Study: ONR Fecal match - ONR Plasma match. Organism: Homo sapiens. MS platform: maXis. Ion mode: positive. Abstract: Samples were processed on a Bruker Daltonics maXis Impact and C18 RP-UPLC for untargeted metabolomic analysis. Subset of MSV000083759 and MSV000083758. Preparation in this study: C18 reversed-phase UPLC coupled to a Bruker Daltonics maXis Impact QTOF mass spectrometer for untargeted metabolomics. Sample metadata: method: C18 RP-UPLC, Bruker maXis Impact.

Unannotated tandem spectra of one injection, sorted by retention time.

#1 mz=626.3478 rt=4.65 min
(623.0316 100)
(624.0336 24)
(626.3489 13)
(541.0105 7)
(622.0216 4)
(478.9933 3)
(559.0231 3)
(540.0070 3)
(393.9734 3)
(542.0148 2)
(394.9694 2)
(416.9746 2)

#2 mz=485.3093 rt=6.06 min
(485.3079 100)
(483.2897 16)
(482.2729 5)

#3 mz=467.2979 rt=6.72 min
(467.2980 100)
(465.2806 19)

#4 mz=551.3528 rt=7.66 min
(551.3553 100)
(315.1924 5)
(345.2345 4)
(353.2690 3)

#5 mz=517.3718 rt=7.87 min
(517.3701 100)
(315.1879 8)
(345.2403 8)
(343.2189 5)
(99.0400 4)

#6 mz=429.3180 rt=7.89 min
(429.3185 100)
(311.2964 10)
(355.2151 3)
(119.0886 3)
(427.2131 3)
(395.1617 2)
(343.2268 2)
(353.1739 2)
(339.2280 2)
(373.2311 2)

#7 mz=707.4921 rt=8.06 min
(707.4910 100)
(707.3792 5)

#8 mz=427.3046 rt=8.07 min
(311.2932 100)
(425.2871 85)
(425.2134 63)
(365.1922 35)
(281.1395 14)
(312.2980 13)
(366.1989 6)
(327.1414 5)
(370.1562 5)
(321.2068 4)
(309.1302 4)
(129.0561 3)

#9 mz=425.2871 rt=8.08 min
(425.2886 100)
(365.1913 23)
(281.1368 15)
(355.2139 12)
(311.2963 12)
(321.2147 10)
(339.2282 8)
(337.2007 7)
(366.2008 7)
(373.2247 6)
(322.2197 5)

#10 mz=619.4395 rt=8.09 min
(540.0057 100)
(619.4388 88)
(477.9901 35)
(558.0143 29)
(393.9691 21)
(475.9954 20)
(455.9865 15)
(413.9745 13)
(415.9735 13)
(331.9553 11)
(541.0120 8)
(351.9615 7)
(457.9848 6)
(321.2402 6)
(289.9434 5)
(333.9473 4)
(329.9590 4)
(125.9910 4)
(287.9481 4)
(290.9266 4)
(602.0266 4)
(274.9327 4)
(353.9552 3)
(311.9443 3)
(291.9371 3)
(285.9501 3)
(352.9408 3)
(292.9190 2)
(395.9644 2)
(309.9546 2)
(416.9604 2)
(267.9393 2)
(391.9686 2)
(495.9939 2)
(245.9360 2)

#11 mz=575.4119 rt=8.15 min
(575.4125 100)
(343.2195 5)
(128.9558 5)
(573.3845 4)

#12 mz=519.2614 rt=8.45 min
(519.2600 100)
(307.1104 7)
(251.0480 4)
(517.3729 3)
(363.1725 3)

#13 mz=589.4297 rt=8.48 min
(589.4284 100)
(587.5500 37)
(519.2673 3)
(331.2196 2)
(520.2715 2)

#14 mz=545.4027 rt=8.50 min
(545.4026 100)
(485.2476 3)
(128.9537 2)
(511.3348 2)
(80.9503 1)

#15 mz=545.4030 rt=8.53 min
(545.4040 100)
(345.2381 6)
(507.3036 6)
(216.9178 6)
(310.7661 5)

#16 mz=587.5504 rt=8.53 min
(587.5494 100)
(80.9484 8)

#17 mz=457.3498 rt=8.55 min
(457.3486 100)
(343.2231 12)
(345.2339 2)
(261.1341 2)
(344.2271 2)

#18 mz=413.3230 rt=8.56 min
(413.3234 100)
(345.2383 17)
(346.2420 6)
(343.2176 6)
(97.1008 3)

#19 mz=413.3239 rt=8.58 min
(413.3255 100)
(345.2374 15)

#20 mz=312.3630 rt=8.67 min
(312.3624 100)
(80.9472 6)
(268.2968 4)

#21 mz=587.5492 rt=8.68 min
(587.5475 100)
(206.8942 5)

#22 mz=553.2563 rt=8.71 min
(550.6293 100)
(553.2557 80)
(551.6333 52)
(298.3487 8)
(419.1828 4)

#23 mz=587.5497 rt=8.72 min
(587.5511 100)

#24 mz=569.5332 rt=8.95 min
(569.5337 100)
(566.6198 16)
(282.2792 15)
(317.2510 15)
(311.3112 13)
(310.3152 12)
(551.5174 12)
(567.6263 11)
(567.3645 11)
(131.0898 11)
(95.0843 10)
(283.2757 9)
(552.5224 8)
(535.3414 7)
(281.2895 7)
(123.0390 7)
(237.1079 6)
(284.3044 6)
(181.0830 5)
(239.2368 5)
(389.9681 5)
(101.0448 5)
(140.0703 5)
(215.1253 5)
(121.0532 5)
(295.2884 5)
(328.3420 5)
(117.0347 5)
(299.2415 5)

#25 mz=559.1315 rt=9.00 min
(559.1315 100)
(357.0596 2)
(557.3854 2)

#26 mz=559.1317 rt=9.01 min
(559.1310 100)
(184.8877 5)
(355.0657 4)
(357.0660 4)

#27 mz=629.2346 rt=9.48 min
(331.1022 100)
(343.1033 36)
(332.1070 17)
(629.2276 6)
(333.1112 6)
(344.1068 5)
(184.8829 3)
(299.1151 3)

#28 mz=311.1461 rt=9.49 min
(102.0923 100)
(309.1294 91)
(253.1410 86)
(184.8879 75)
(130.1246 74)
(218.8693 72)
(116.1069 59)

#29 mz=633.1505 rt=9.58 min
(633.1495 100)
(355.0753 4)
(225.0571 3)
(356.0687 3)
(223.0643 3)
(299.0633 2)
(361.0240 2)
(357.0665 2)
(283.2620 2)
(631.4879 2)
(373.0988 2)
(184.8902 2)
(430.0794 2)
(358.0660 1)
(307.1627 1)

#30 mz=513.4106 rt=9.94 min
(513.4136 100)
(511.2939 10)
(242.8499 8)
(256.2585 6)
(184.8875 5)
(511.3811 5)

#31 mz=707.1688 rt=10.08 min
(707.1687 100)
(357.0682 5)
(355.0714 4)
(431.0882 2)
(359.0366 2)
(223.0622 2)
(361.0291 2)
(225.0609 2)
(358.0664 2)
(356.0749 2)
(281.0529 2)
(373.0984 1)
(360.0276 1)
(285.0163 1)
(226.0432 1)
(149.0430 1)
(73.0503 1)
(299.0604 1)
(429.0927 1)
(346.7898 1)
(371.1060 1)
(446.1180 1)
(268.0002 1)
(705.5475 1)
(224.0626 1)

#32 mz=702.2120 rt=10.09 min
(355.0696 100)
(359.0274 70)
(223.0632 55)
(299.0631 52)
(356.0692 43)
(371.0991 40)
(341.0157 29)
(429.0894 28)
(225.0469 27)
(281.0517 26)
(285.0094 24)
(372.1071 21)
(224.0656 18)
(357.0685 16)
(149.0442 15)
(360.0247 15)
(431.0880 13)
(373.0941 13)
(297.0839 13)
(282.0547 11)
(301.0574 11)
(73.0463 11)
(300.0565 10)
(342.0184 10)
(430.0858 10)
(167.0545 9)
(227.0431 7)
(268.0006 7)
(125.0972 6)
(269.9847 6)
(283.0484 6)
(365.1581 6)

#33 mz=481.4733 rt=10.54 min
(226.2165 100)
(282.2802 98)
(225.2327 20)
(243.2438 17)
(281.2947 15)
(283.2799 15)
(299.3044 15)
(227.2191 14)
(198.1842 12)
(310.3119 8)
(184.8876 6)
(311.3118 5)
(209.0852 4)
(463.4603 4)
(181.0833 3)
(244.2439 3)
(197.2006 3)

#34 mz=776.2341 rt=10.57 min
(355.0689 100)
(299.0615 36)
(359.0282 36)
(223.0634 34)
(371.0984 33)
(356.0674 32)
(300.0609 27)
(429.0895 26)
(281.0507 20)
(285.0121 18)
(341.0133 16)
(297.0755 13)
(357.0697 13)
(372.0971 13)
(266.9998 12)
(373.0836 12)
(149.0450 9)
(360.0258 9)
(358.0714 8)
(415.0428 8)
(430.0875 8)
(167.0581 7)
(445.1206 6)
(286.0067 6)
(340.7762 5)

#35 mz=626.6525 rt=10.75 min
(623.0343 100)
(624.0333 100)
(541.0101 17)
(625.0336 17)
(542.0108 13)
(190.9030 11)
(478.9930 10)
(622.0276 9)
(137.0565 8)
(623.3768 7)
(181.0818 7)
(293.1346 6)
(539.9989 6)
(560.0150 6)
(255.1197 5)
(393.9738 5)
(80.9469 5)
(265.1041 5)
(413.9898 5)
(204.9770 5)
(253.1063 4)
(395.9693 4)
(123.0410 4)
(394.9790 4)
(476.9922 4)
(269.2488 4)

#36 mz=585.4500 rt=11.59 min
(585.4489 100)
(80.9478 11)
(123.0401 8)
(221.1108 7)
(583.3518 6)
(527.4002 6)
(137.0558 5)
(197.0796 5)
(293.1377 5)
(181.0829 5)
(385.1852 5)
(158.9647 5)
(223.0950 5)
(529.3799 5)
(237.1076 5)
(583.3978 5)
(299.1325 4)
(82.9452 4)
(329.1569 4)
(175.0339 4)
(323.1412 4)
(582.3794 4)
(255.1206 4)
(320.1507 4)

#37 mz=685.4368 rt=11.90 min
(685.4366 100)

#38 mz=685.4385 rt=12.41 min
(685.4339 100)
(683.4347 7)
(226.9512 6)
(383.2004 6)
(683.6213 5)
(175.0322 5)
(683.3517 5)
(123.0408 4)
(196.0683 4)
(137.0529 4)
(184.8904 4)
(178.0916 4)
(295.1105 4)
(132.9844 4)
(197.0767 3)
(281.1325 3)
(371.1701 3)
(421.2266 3)
(266.1191 3)

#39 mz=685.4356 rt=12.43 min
(685.4366 100)
(226.9520 14)
(158.9658 5)
(193.0829 5)
(411.1988 5)
(243.9387 4)
(683.4329 4)
(683.5306 4)
(329.1641 4)
(683.3635 4)

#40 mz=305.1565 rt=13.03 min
(305.1558 100)
(303.1401 17)
(167.9925 6)
(249.1074 6)
(91.0541 5)
(80.9483 4)

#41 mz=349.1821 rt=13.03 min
(349.1824 100)
(347.1721 19)
(293.1355 11)
(235.0976 6)
(123.0403 5)

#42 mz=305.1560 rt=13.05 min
(305.1566 100)
(303.1408 11)
(249.1071 4)
(107.9668 3)

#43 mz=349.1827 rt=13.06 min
(349.1830 100)
(347.1694 13)
(293.1322 11)
(173.0598 4)
(173.0811 4)
